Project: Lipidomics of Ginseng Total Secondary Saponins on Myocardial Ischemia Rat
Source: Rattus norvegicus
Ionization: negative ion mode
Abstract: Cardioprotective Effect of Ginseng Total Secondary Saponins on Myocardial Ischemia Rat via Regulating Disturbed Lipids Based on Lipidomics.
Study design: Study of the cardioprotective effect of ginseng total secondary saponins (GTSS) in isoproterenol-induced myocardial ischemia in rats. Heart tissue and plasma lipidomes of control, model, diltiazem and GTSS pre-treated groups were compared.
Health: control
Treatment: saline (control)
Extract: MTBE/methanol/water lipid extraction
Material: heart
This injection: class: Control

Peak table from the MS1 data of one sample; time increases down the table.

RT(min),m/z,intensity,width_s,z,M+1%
11.41,866.469,3.9e3,4,-,-
11.41,863.809,3.8e3,13,3,83
11.41,863.845,3.7e3,12,3,89
11.41,863.908,3.7e3,10,3,93
11.41,863.863,3.6e3,12,3,79
11.41,863.898,3.4e3,13,3,102
11.41,864.088,3.2e3,12,1,49
11.41,864.116,3.2e3,15,2,157
11.41,864.054,3.1e3,8,3,180
11.41,864.860,2.9e3,10,2,57
11.41,863.101,2.8e3,8,-,-
11.41,864.787,2.8e3,7,-,-
11.41,864.097,2.8e3,13,-,-
11.41,864.878,2.7e3,11,3,81
11.41,864.133,2.7e3,14,2,144
11.41,864.070,2.7e3,13,3,203
11.41,863.058,2.6e3,17,-,-
11.41,864.078,2.6e3,13,3,206
11.41,863.009,2.5e3,12,-,-
11.41,862.948,2.5e3,5,3,222
11.41,864.816,2.4e3,7,2,95
11.41,865.052,2.2e3,6,3,87
11.41,862.582,2.1e3,8,3,101
11.41,864.833,2.0e3,11,2,111
11.41,862.907,2.0e3,11,3,232
11.41,862.322,1.9e3,6,3,80
11.41,864.887,1.9e3,14,3,81
11.41,862.868,1.8e3,11,3,228
11.41,862.305,1.7e3,12,3,86
11.41,865.194,1.6e3,15,3,140
11.41,865.183,1.5e3,22,3,144
11.41,442.740,1.5e3,12,-,-
11.41,862.094,1.5e3,8,3,102
11.41,862.553,1.4e3,10,3,172
11.41,862.369,1.3e3,6,3,116
11.41,865.076,1.2e3,8,3,208
11.41,862.180,1.0e3,10,-,-
11.42,864.526,1.1e4,17,-,-
11.42,863.728,6.6e3,12,2,52
11.42,863.754,5.0e3,10,2,77
11.42,949.521,4.9e3,5,1,63
11.42,913.502,4.3e3,8,-,-
11.42,863.773,4.2e3,16,2,75
11.42,863.782,4.0e3,13,3,81
11.42,863.189,3.8e3,13,2,161
11.42,863.890,3.8e3,10,3,92
11.42,863.818,3.7e3,11,3,97
11.42,863.854,3.6e3,10,3,79
11.42,695.466,3.4e3,13,-,-
11.42,863.926,3.4e3,7,3,97
11.42,505.332,3.3e3,6,-,-
11.42,863.881,3.3e3,15,3,105
11.42,864.025,3.1e3,8,3,161
11.42,864.061,2.9e3,8,3,250
11.42,864.842,2.9e3,8,2,62
11.42,864.205,2.8e3,12,2,128
11.42,864.769,2.8e3,8,2,71
11.42,864.823,2.7e3,12,2,83
11.42,864.169,2.5e3,10,2,154
11.42,864.796,2.4e3,8,3,81
11.42,864.778,2.3e3,13,2,87
11.42,864.151,2.2e3,15,-,-
11.42,862.747,1.9e3,10,3,195
11.42,862.342,1.7e3,9,-,-
11.42,862.781,1.7e3,8,3,188
11.42,862.598,1.7e3,7,3,137
11.42,862.110,1.6e3,8,-,-
11.42,862.540,1.5e3,15,3,161
11.42,865.144,1.4e3,12,2,96
11.42,861.748,1.3e3,10,-,-
11.42,862.455,1.2e3,12,3,174
11.44,863.836,3.9e3,13,3,85
11.44,431.753,3.3e3,13,-,-
11.44,431.731,3.2e3,12,-,-
11.44,864.806,2.6e3,15,2,70
11.44,864.868,2.3e3,8,-,-
11.44,961.450,1.7e3,10,-,-
11.44,862.826,1.6e3,10,3,198
11.44,865.121,1.6e3,7,3,221
11.44,865.211,1.1e3,6,3,227
11.44,865.992,1.0e3,9,-,-
11.44,861.932,9.4e2,7,2,159
11.46,864.850,1.8e3,12,2,99
11.46,865.096,1.6e3,11,3,136
11.46,865.175,1.2e3,6,2,73
11.46,861.638,1.1e3,8,-,-
11.48,918.493,6.5e3,13,1,51
11.48,865.469,5.6e3,4,-,-
11.48,937.522,1.8e3,6,-,-
11.48,862.515,1.4e3,12,3,132
11.48,862.230,1.2e3,7,-,-
11.50,841.503,6.3e3,4,-,-
11.50,865.111,1.7e3,17,-,-
11.50,827.536,1.2e3,5,-,-
11.50,865.816,7.9e2,10,-,-
11.51,886.420,1.6e3,19,-,-
11.53,863.000,1.9e3,7,-,-
11.53,924.453,9.7e2,8,-,-
11.55,831.458,5.9e3,28,-,-
11.55,948.462,5.3e3,24,1,45
11.55,970.448,3.2e3,18,-,-
11.55,970.426,1.6e3,12,-,-
11.57,762.508,5.7e3,8,1,43
11.57,862.429,1.2e3,17,-,-
11.59,828.517,9.8e3,4,-,-
11.59,593.406,7.7e3,4,-,-
11.59,845.506,7.0e3,3,1,46
11.59,863.190,2.1e3,8,-,-
11.59,424.734,2.0e3,9,-,-
11.59,866.558,2.0e3,7,-,-
11.59,846.530,1.8e3,7,-,-
11.59,853.529,1.1e3,7,-,-
11.59,862.120,9.3e2,8,-,-
11.59,887.420,8.5e2,9,-,-
11.60,804.473,4.2e3,4,1,44
11.60,854.498,3.8e3,7,-,-
11.60,943.425,3.1e3,17,-,-
11.60,888.471,3.1e3,19,-,-
11.60,862.964,1.1e3,8,-,-
11.62,814.501,1.2e4,5,1,45
11.62,871.450,7.6e3,20,1,48
11.62,768.497,5.1e3,5,-,-
11.62,580.340,4.6e3,4,-,-
11.62,1089.432,4.2e3,14,-,-
11.62,880.570,2.3e3,5,1,77
11.62,914.503,2.0e3,10,-,-
11.62,588.331,1.7e3,10,-,-
11.64,905.519,7.1e3,8,1,64
11.64,885.519,1.3e3,14,-,-
11.66,855.502,4.2e3,14,-,-
11.66,947.508,2.5e3,18,1,79
11.68,805.410,5.2e3,30,-,-
11.68,842.555,3.0e3,9,-,-
11.68,904.574,2.0e3,7,-,-
11.70,426.788,3.8e3,4,-,-
11.70,627.409,3.6e3,10,-,-
11.70,600.390,3.3e3,4,-,-
11.71,574.451,6.1e3,4,-,-
11.71,772.513,3.1e3,6,-,-
11.71,852.477,2.6e3,11,-,-
11.71,862.506,1.1e3,10,-,-
11.73,479.356,6.5e3,7,-,-
11.73,989.673,3.7e3,8,-,-
11.73,796.512,3.4e3,4,-,-
11.73,573.394,3.2e3,7,-,-
11.75,843.517,1.3e4,5,-,-
11.75,817.502,1.2e4,5,1,38
11.75,1021.443,1.2e4,32,1,49
11.75,839.484,1.1e4,7,1,44
11.75,916.708,7.2e3,5,-,-
11.75,432.745,6.9e3,8,2,66
11.75,440.758,4.4e3,10,-,-
11.75,602.258,4.4e3,7,-,-
11.75,864.580,3.7e3,5,1,60
11.75,572.398,2.6e3,7,-,-
11.77,937.521,1.2e4,5,-,-
11.77,901.439,1.1e4,5,1,46
11.77,432.749,1.1e4,5,2,41
11.77,529.370,1.0e4,5,1,37
11.77,714.508,9.1e3,5,-,-
11.77,798.529,9.1e3,4,-,-
11.77,916.532,8.8e3,11,1,64
11.77,500.278,8.6e3,6,-,-
11.77,530.353,8.1e3,5,-,-
11.77,524.278,8.1e3,6,-,-
11.77,949.670,7.6e3,11,1,43
11.77,553.337,6.6e3,6,-,-
11.77,869.717,6.4e3,4,-,-
11.77,864.526,6.4e3,7,-,-
11.77,442.733,6.3e3,5,2,43
11.77,969.427,6.2e3,6,-,-
11.77,925.506,5.7e3,6,-,-
11.77,913.500,5.6e3,7,-,-
11.77,864.543,5.6e3,4,1,42
11.77,428.758,4.9e3,6,-,-
11.77,529.351,4.5e3,5,-,-
11.77,574.397,4.0e3,5,-,-
11.77,914.709,3.9e3,7,-,-
11.77,861.467,3.8e3,7,-,-
11.77,863.648,3.7e3,6,-,-
11.77,864.570,3.6e3,5,1,67
11.77,529.387,3.5e3,5,-,-
11.77,826.537,3.3e3,17,-,-
11.77,864.561,3.3e3,8,1,72
11.77,778.502,3.3e3,6,-,-
11.77,863.101,3.2e3,5,-,-
11.77,864.606,3.1e3,4,-,-
11.77,864.730,3.0e3,3,-,-
11.77,860.500,2.9e3,6,-,-
11.77,862.981,1.8e3,6,-,-
11.78,913.726,1.0e4,7,-,-
11.78,557.382,6.8e3,6,-,-
11.78,955.472,6.5e3,5,1,36
11.78,549.357,6.3e3,5,-,-
11.78,912.731,5.8e3,5,-,-
11.78,575.393,5.7e3,5,-,-
11.78,832.462,3.7e3,22,-,-
11.78,941.738,3.5e3,4,-,-
11.78,939.707,3.4e3,7,-,-
11.78,864.418,3.3e3,5,1,72
